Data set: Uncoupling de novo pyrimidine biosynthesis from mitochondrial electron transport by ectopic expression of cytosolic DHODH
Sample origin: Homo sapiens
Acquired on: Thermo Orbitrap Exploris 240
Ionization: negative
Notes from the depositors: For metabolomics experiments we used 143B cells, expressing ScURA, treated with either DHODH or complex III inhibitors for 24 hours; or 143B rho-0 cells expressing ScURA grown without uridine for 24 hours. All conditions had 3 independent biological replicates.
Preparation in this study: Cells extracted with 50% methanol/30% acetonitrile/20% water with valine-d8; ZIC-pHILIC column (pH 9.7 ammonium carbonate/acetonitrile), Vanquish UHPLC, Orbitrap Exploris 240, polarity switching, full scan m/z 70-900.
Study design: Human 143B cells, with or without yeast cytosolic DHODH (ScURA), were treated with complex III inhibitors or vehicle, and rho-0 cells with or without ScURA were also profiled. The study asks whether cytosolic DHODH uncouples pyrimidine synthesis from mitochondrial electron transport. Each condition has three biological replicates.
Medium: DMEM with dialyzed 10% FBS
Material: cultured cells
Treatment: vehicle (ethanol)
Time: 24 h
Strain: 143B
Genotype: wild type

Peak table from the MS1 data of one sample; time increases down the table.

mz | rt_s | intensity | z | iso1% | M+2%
60.981 | 329 | 2.4e5 | - | - | -
175.072 | 329 | 1.4e5 | - | - | -
74.025 | 330 | 1.4e5 | - | - | -
286.054 | 331 | 2.1e5 | - | - | -
166.994 | 332 | 2.1e5 | - | - | -
199.134 | 332 | 1.4e5 | - | - | -
89.043 | 332 | 2.1e5 | - | - | -
61.006 | 332 | 1.6e5 | - | - | -
185.155 | 333 | 1.8e5 | - | - | -
102.056 | 333 | 1.7e5 | - | - | -
115.076 | 333 | 1.3e5 | - | - | -
61.000 | 334 | 5.9e5 | - | - | -
573.115 | 334 | 3.1e5 | - | - | -
172.958 | 334 | 2.1e5 | - | - | -
213.186 | 334 | 1.7e5 | - | - | -
221.155 | 334 | 1.6e5 | - | - | -
325.185 | 335 | 1.8e5 | - | - | -
168.050 | 335 | 1.5e5 | - | - | -
166.054 | 336 | 2.2e6 | - | - | -
285.271 | 337 | 1.8e5 | - | - | -
76.970 | 337 | 1.7e5 | - | - | -
124.122 | 338 | 1.1e6 | - | - | -
135.030 | 338 | 1.0e6 | - | - | -
71.014 | 339 | 1.8e5 | - | - | -
143.108 | 339 | 1.2e5 | - | - | -
60.009 | 340 | 2.3e5 | - | - | -
281.161 | 340 | 2.0e5 | - | - | -
115.076 | 340 | 1.2e5 | - | - | -
100.986 | 341 | 3.5e5 | - | - | -
430.993 | 341 | 2.2e5 | - | - | -
224.166 | 341 | 1.9e5 | - | - | -
122.968 | 341 | 1.6e5 | - | - | -
94.981 | 342 | 1.5e6 | - | - | -
165.041 | 342 | 2.3e5 | - | - | -
213.150 | 342 | 1.9e5 | - | - | -
131.035 | 342 | 1.3e5 | - | - | -
206.047 | 343 | 3.3e5 | - | - | -
237.134 | 343 | 2.3e5 | - | - | -
167.058 | 343 | 2.1e5 | - | - | -
60.999 | 344 | 5.0e5 | - | - | -
299.027 | 344 | 1.3e5 | - | - | -
142.917 | 345 | 2.9e5 | - | - | -
290.029 | 345 | 1.8e5 | - | - | -
178.903 | 345 | 1.7e5 | - | - | -
74.025 | 345 | 1.3e5 | - | - | -
331.000 | 345 | 1.1e5 | - | - | -
73.030 | 346 | 6.1e5 | - | - | -
140.919 | 346 | 2.5e5 | - | - | -
94.981 | 347 | 1.3e6 | - | - | -
116.929 | 347 | 6.5e5 | - | - | -
102.056 | 347 | 1.5e5 | - | - | -
114.056 | 349 | 2.3e6 | - | - | -
129.092 | 349 | 1.4e5 | - | - | -
215.129 | 349 | 1.0e5 | - | - | -
224.013 | 350 | 2.2e5 | - | - | -
131.071 | 350 | 1.9e5 | - | - | -
96.970 | 352 | 2.1e6 | - | - | -
226.863 | 352 | 4.2e5 | - | - | -
336.060 | 352 | 1.3e5 | - | - | -
302.007 | 353 | 4.7e5 | - | - | -
300.009 | 353 | 3.2e5 | - | - | -
165.894 | 353 | 2.9e5 | - | - | -
271.228 | 353 | 2.7e5 | - | - | -
187.038 | 354 | 1.9e5 | - | - | -
102.056 | 354 | 1.9e5 | - | - | -
136.892 | 355 | 4.4e5 | - | - | -
61.000 | 355 | 4.2e5 | - | - | -
134.895 | 356 | 9.3e5 | - | - | -
254.882 | 356 | 2.3e5 | - | - | -
115.076 | 356 | 2.0e5 | - | - | -
60.987 | 357 | 6.0e5 | - | - | -
226.865 | 357 | 2.9e5 | - | - | -
252.884 | 357 | 2.2e5 | - | - | -
165.041 | 357 | 1.8e5 | - | - | -
185.082 | 359 | 1.3e5 | - | - | -
98.967 | 359 | 2.2e6 | - | - | -
205.160 | 359 | 1.6e5 | - | - | -
192.034 | 360 | 4.2e5 | - | - | -
273.101 | 360 | 2.0e5 | - | - | -
170.997 | 360 | 1.9e5 | - | - | -
180.827 | 360 | 1.9e5 | - | - | -
185.155 | 360 | 1.6e5 | - | - | -
319.049 | 360 | 1.2e5 | - | - | -
182.825 | 361 | 3.2e5 | - | - | -
238.128 | 361 | 2.4e5 | - | - | -
325.185 | 361 | 2.1e5 | - | - | -
374.115 | 361 | 1.2e5 | - | - | -
112.986 | 362 | 1.7e6 | - | - | -
206.067 | 362 | 3.5e5 | - | - | -
293.176 | 362 | 3.3e5 | - | - | -
330.166 | 362 | 2.4e5 | - | - | -
184.823 | 362 | 1.5e5 | - | - | -
191.020 | 362 | 1.1e5 | - | - | -
78.919 | 363 | 2.0e6 | - | - | -
256.059 | 363 | 9.3e5 | - | - | -
197.808 | 363 | 8.0e5 | - | - | -
258.056 | 363 | 3.9e5 | - | - | -
224.166 | 363 | 1.8e5 | - | - | -
215.033 | 364 | 1.7e6 | - | - | -
237.124 | 364 | 1.6e6 | - | - | -
